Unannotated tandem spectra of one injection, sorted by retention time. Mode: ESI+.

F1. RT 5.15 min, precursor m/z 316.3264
+++, 50-100%: 149.059. ++, 10-50%: 105.033,106.089,150.068,171.048,229.041,281.220.

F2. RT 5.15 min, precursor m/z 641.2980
+++, 50-100%: 233.074,434.185,434.687. ++, 10-50%: 166.041,242.081,300.113,367.146,391.100,435.191,436.179,641.290. +, 0-10%: 119.084,120.084,131.018,135.081,145.030,175.045,184.056,185.018,196.063,235.073,245.100,251.056,254.094,257.036,301.108,367.668,379.120,415.204,435.667,436.693,471.181,472.180,525.176,543.190,639.353.

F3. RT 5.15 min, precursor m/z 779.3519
+++, 50-100%: 437.193. ++, 10-50%: 438.196,439.211. +, 0-10%: 193.159,363.203,365.134,415.204,416.207,417.218.

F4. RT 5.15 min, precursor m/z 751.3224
+++, 50-100%: 437.194. ++, 10-50%: 438.195,439.198. +, 0-10%: 119.086,303.119,335.179,337.097,339.226,415.206,437.141,440.199,575.303.

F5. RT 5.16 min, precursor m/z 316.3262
+++, 50-100%: 149.062. ++, 10-50%: 105.032,106.086,137.055,150.065,162.969,233.218,234.035,299.165.

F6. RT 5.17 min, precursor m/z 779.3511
+++, 50-100%: 437.193. ++, 10-50%: 365.137,438.198. +, 0-10%: 425.158,436.519,439.198,602.576.

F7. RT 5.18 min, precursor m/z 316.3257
+++, 50-100%: 316.321. ++, 10-50%: 149.060. +, 0-10%: 100.048,105.028,106.084,146.990,150.063,167.080,188.045,257.112,273.042,292.109,298.309.

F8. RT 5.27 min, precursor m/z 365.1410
+++, 50-100%: 365.137. +, 0-10%: 107.967,146.988,189.160,275.034.

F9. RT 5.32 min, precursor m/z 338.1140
+++, 50-100%: 338.109. ++, 10-50%: 156.022,178.168,227.065,244.077,259.246.

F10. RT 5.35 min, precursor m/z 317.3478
+++, 50-100%: 149.061. ++, 10-50%: 97.062,105.032,106.097,125.988,141.163,150.064,160.972,177.089,191.015,250.933,263.979,274.767,276.896,292.971,299.826.

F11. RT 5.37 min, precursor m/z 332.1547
+++, 50-100%: 149.061. ++, 10-50%: 105.034,150.062. +, 0-10%: 132.987,176.917,193.062,247.086,261.130,269.245,289.922,293.171.

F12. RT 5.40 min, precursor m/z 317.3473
+++, 50-100%: 149.060. ++, 10-50%: 105.035,108.043,132.927,141.163,150.066,151.072,174.128,177.092,187.152,235.238,244.074,292.025,298.314.

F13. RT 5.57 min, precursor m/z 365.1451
+++, 50-100%: 363.158. ++, 10-50%: 172.944,243.104,300.118,324.168,325.142.

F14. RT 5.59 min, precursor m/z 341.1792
+++, 50-100%: 191.107. ++, 10-50%: 105.072,107.049,133.064,135.081,163.075,173.095,192.108,325.143,326.147. +, 0-10%: 91.051,97.967,103.056,105.034,106.046,115.053,119.051,119.084,121.099,131.051,131.106,134.069,136.085,145.062,147.084,158.080,161.097,164.097,165.136,170.036,174.100,265.092,279.971,324.175,325.192,339.215.

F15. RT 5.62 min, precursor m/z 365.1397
+++, 50-100%: 363.158,365.137. +, 0-10%: 363.210.

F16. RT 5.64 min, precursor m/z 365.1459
+++, 50-100%: 363.157. ++, 10-50%: 133.083,266.914,319.186,362.339.

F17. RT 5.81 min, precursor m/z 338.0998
+++, 50-100%: 143.895,282.158,311.192,336.219.

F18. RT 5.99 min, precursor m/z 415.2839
+++, 50-100%: 119.088,130.030,138.090,168.099,191.106,196.095,226.100. ++, 10-50%: 97.991,156.889,177.089,309.224,342.994,357.842.

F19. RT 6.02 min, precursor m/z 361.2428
+++, 50-100%: 163.075. ++, 10-50%: 105.037,109.099,164.079,227.911,249.107,326.980,342.250,359.118.

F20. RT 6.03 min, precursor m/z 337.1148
+++, 50-100%: 166.059,250.902,277.184,330.918.

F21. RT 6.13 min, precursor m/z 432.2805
+++, 50-100%: 191.107,265.180. ++, 10-50%: 107.051,192.109,266.186. +, 0-10%: 95.049,135.081,158.966,161.100,166.998,181.056,190.041,221.237,243.863,248.006,250.206,267.183,306.030,318.881,365.135,369.137,389.121.

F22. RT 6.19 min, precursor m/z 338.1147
+++, 50-100%: 125.141,142.930,148.007,151.092,176.125,189.167,236.089,272.881,286.133,286.200,308.909,315.948,336.182.

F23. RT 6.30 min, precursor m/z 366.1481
+++, 50-100%: 243.096,324.007. ++, 10-50%: 99.054,278.871,305.248,339.226.

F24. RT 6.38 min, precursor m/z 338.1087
+++, 50-100%: 338.110. ++, 10-50%: 152.015,257.897,284.923,314.152,332.069.

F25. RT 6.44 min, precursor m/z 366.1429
+++, 50-100%: 366.141. ++, 10-50%: 141.955,165.090,176.025,182.979,243.102,253.038,303.195,331.229.

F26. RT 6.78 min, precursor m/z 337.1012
+++, 50-100%: 337.105. +, 0-10%: 254.860,301.287,319.293,335.238.

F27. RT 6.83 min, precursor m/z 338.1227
+++, 50-100%: 213.958,215.902,221.095,233.157,271.058,275.189,297.877,299.303,308.899,318.118,336.194.

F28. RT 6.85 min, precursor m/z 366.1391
+++, 50-100%: 366.142. ++, 10-50%: 160.927,162.908,299.186,303.853,305.241,325.203,341.824,344.856.

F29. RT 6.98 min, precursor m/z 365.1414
+++, 50-100%: 265.008,266.924,307.956,324.186,363.290.

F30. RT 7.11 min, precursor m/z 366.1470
+++, 50-100%: 141.111,149.032,151.094,158.958,163.058,185.013,207.207,229.074,279.107,331.848,362.184.

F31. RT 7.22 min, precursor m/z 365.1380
+++, 50-100%: 365.135. +, 0-10%: 149.972,228.016,250.081,300.863,363.131.

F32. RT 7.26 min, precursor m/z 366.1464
+++, 50-100%: 225.083,301.816,332.802,347.304.

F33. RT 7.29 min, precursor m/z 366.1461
+++, 50-100%: 141.974,151.099,177.089,179.092,345.262,358.802. ++, 10-50%: 319.289.

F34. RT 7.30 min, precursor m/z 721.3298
+++, 50-100%: 105.036,178.096,187.125,201.111,208.919,386.253,694.762. ++, 10-50%: 106.035,432.788,565.796,581.357,661.899.

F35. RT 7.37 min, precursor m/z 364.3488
+++, 50-100%: 107.967,151.096,229.113,243.095,347.312. ++, 10-50%: 97.066,133.088,242.840,325.853.

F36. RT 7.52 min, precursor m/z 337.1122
+++, 50-100%: 153.896,178.901,271.023,315.055.

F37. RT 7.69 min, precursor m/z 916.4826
+++, 50-100%: 177.088,321.929,411.942,453.957,565.956,677.979,789.995. ++, 10-50%: 236.953,247.806,247.933,248.925,249.934,250.917,256.970,293.927,301.912,320.917,337.937,339.940,377.191,403.953,431.945,433.933,451.953,454.928,538.871,545.948,565.988,578.398,655.967,657.967,675.990,678.986,696.970,769.998,789.641.

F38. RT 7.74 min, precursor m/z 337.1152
+++, 50-100%: 111.117,249.917,292.830.

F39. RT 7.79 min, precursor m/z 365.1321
+++, 50-100%: 365.135. +, 0-10%: 107.975,113.136,133.085,179.090,271.943,348.290.

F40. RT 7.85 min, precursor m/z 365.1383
+++, 50-100%: 365.135. +, 0-10%: 145.023,150.014,332.816,349.415.

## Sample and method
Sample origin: Homo sapiens
MS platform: maXis
Material: skin swab
Project: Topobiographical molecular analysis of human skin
